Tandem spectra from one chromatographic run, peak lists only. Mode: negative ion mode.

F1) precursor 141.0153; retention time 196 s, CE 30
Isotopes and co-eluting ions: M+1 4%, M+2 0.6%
70.883 = 95
73.072 = 74
73.966 = 91
73.989 = 69
74.963 = 84
77.999 = 85
78.881 = 83
97.999 = 82
100.007 = 85
102.095 = 94
104.863 = 85
126.957 = 80
139.104 = 100

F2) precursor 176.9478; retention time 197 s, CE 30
94.979 = 8
156.941 = 100
158.937 = 11
176.947 = 19

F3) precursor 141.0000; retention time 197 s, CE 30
78.423 = 100
106.752 = 93

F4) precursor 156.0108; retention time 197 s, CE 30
78.972 = 2
79.979 = 2
92.049 = 44
156.011 = 100

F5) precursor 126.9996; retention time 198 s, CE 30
75.552 = 100
98.934 = 98

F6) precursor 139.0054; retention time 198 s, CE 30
96.958 = 100
139.005 = 29

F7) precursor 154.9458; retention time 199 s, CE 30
72.992 = 1
154.946 = 100

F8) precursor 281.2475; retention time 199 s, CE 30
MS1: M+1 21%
201.240 = 1
281.247 = 100

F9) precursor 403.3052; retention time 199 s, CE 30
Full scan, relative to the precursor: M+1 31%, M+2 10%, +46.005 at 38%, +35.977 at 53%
80.048 = 7
87.952 = 8
128.923 = 9
144.136 = 8
177.187 = 9
191.837 = 8
203.093 = 10
331.265 = 12
403.307 = 100

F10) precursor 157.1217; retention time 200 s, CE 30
75.007 = 5
93.052 = 6
96.975 = 9
98.938 = 14
113.924 = 50
157.122 = 100

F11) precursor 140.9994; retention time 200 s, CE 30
91.571 = 96
98.955 = 100
124.663 = 92

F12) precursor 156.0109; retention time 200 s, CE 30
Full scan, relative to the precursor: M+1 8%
78.972 = 2
79.979 = 2
92.049 = 48
156.011 = 100

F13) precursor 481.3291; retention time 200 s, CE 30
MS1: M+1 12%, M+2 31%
80.938 = 67
123.014 = 71
136.885 = 71
188.095 = 68
215.119 = 81
304.214 = 100
307.850 = 96
391.235 = 92

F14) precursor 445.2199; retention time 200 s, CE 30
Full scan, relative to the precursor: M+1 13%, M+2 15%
286.152 = 44
313.256 = 100
331.268 = 84
395.897 = 50

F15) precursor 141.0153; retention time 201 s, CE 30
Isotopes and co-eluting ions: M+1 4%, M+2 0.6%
74.961 = 76
77.994 = 73
78.104 = 73
85.028 = 71
85.070 = 81
99.101 = 87
102.900 = 79
107.999 = 72
108.872 = 74
115.999 = 100
118.073 = 78
119.097 = 73
121.902 = 82
139.165 = 93

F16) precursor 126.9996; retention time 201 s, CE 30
86.371 = 100
86.750 = 99
114.233 = 100

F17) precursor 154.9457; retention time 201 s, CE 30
72.991 = 1
154.946 = 100

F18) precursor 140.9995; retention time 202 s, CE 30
88.079 = 100
93.628 = 100
99.150 = 85
107.914 = 92
127.005 = 84
131.676 = 86

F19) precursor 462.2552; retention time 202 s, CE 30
78.958 = 8
152.994 = 100
203.094 = 6
279.232 = 45
281.247 = 46

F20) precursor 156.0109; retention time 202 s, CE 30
78.972 = 1
79.980 = 2
92.049 = 45
156.011 = 100

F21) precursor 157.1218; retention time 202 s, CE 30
75.007 = 4
75.994 = 2
93.052 = 5
98.938 = 12
110.991 = 3
113.096 = 4
113.925 = 59
157.122 = 100

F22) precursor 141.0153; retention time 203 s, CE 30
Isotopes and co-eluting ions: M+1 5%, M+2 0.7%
124.139 = 64
132.524 = 69
141.019 = 100

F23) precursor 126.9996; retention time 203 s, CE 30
72.873 = 100

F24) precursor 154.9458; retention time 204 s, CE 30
72.991 = 3
154.946 = 100

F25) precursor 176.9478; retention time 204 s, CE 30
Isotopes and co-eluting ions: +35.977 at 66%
94.979 = 8
156.941 = 100
158.937 = 9
176.948 = 18

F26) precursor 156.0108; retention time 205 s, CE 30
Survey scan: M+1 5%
78.972 = 2
79.980 = 2
92.049 = 43
156.011 = 100

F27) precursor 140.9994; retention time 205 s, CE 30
107.175 = 100

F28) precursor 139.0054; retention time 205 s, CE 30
74.086 = 3
96.958 = 100
129.017 = 4
139.006 = 36

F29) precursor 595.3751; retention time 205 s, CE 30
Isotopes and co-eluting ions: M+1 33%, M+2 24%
82.254 = 64
90.972 = 73
105.453 = 84
169.531 = 79
202.568 = 88
203.078 = 100

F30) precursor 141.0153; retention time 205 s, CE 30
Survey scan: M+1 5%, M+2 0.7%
120.361 = 100
130.015 = 97

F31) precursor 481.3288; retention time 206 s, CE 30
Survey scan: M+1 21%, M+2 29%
264.992 = 29
304.204 = 60
383.352 = 46
391.230 = 100

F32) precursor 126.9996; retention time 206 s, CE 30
77.882 = 100
118.494 = 81

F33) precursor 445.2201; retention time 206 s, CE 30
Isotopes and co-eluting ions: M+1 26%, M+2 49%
136.945 = 45
201.150 = 97
313.256 = 70
331.267 = 100

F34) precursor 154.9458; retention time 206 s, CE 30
72.992 = 2
154.946 = 100

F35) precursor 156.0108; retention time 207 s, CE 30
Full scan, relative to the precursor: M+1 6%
78.972 = 2
79.979 = 3
92.049 = 46
156.011 = 100

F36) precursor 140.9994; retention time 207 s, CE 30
82.332 = 81
84.518 = 86
85.368 = 100
105.246 = 89
117.632 = 75

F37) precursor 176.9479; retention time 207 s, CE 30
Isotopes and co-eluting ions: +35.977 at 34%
94.979 = 11
156.941 = 100
158.937 = 8
176.947 = 21

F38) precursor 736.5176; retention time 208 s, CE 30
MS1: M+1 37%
201.236 = 2
261.821 = 2
480.279 = 11
736.517 = 100

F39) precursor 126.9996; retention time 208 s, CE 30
79.067 = 100
81.115 = 99
83.985 = 86
87.888 = 91
95.885 = 89
96.060 = 82
98.037 = 84
105.000 = 99
112.109 = 85
119.018 = 80

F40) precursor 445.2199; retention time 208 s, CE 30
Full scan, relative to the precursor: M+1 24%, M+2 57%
101.931 = 28
313.256 = 54
331.266 = 100

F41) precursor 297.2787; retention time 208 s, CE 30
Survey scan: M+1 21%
297.152 = 8
297.279 = 100

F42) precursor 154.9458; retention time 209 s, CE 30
72.991 = 1
154.946 = 100

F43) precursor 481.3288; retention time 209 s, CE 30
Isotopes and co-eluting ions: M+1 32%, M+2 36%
70.763 = 60
99.805 = 57
203.101 = 71
213.529 = 58
391.234 = 100

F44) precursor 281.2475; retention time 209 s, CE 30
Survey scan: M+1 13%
179.075 = 1
281.247 = 100

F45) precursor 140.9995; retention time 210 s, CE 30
84.520 = 100
91.028 = 95

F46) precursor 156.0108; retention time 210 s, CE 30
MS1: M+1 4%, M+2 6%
78.972 = 3
79.979 = 2
92.049 = 45
156.011 = 100

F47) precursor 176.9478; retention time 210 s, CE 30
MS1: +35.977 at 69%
94.979 = 11
156.941 = 100
158.937 = 9
176.948 = 16

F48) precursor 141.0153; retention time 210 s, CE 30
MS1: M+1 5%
74.215 = 72
81.184 = 74
113.539 = 70
125.713 = 100

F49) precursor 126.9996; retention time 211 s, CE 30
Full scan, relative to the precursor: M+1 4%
81.872 = 83
86.601 = 76
115.244 = 100

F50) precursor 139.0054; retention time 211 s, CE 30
75.193 = 5
80.935 = 5
96.958 = 100
139.005 = 36

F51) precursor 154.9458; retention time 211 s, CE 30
72.991 = 3
83.882 = 1
154.946 = 100

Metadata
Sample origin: Homo sapiens
Mass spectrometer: Thermo Q Exactive Plus Orbitrap
This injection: method: CSH, negative mode; time: time point 13; material: jejunum lumen supernatant; factor: Time point 13
Project: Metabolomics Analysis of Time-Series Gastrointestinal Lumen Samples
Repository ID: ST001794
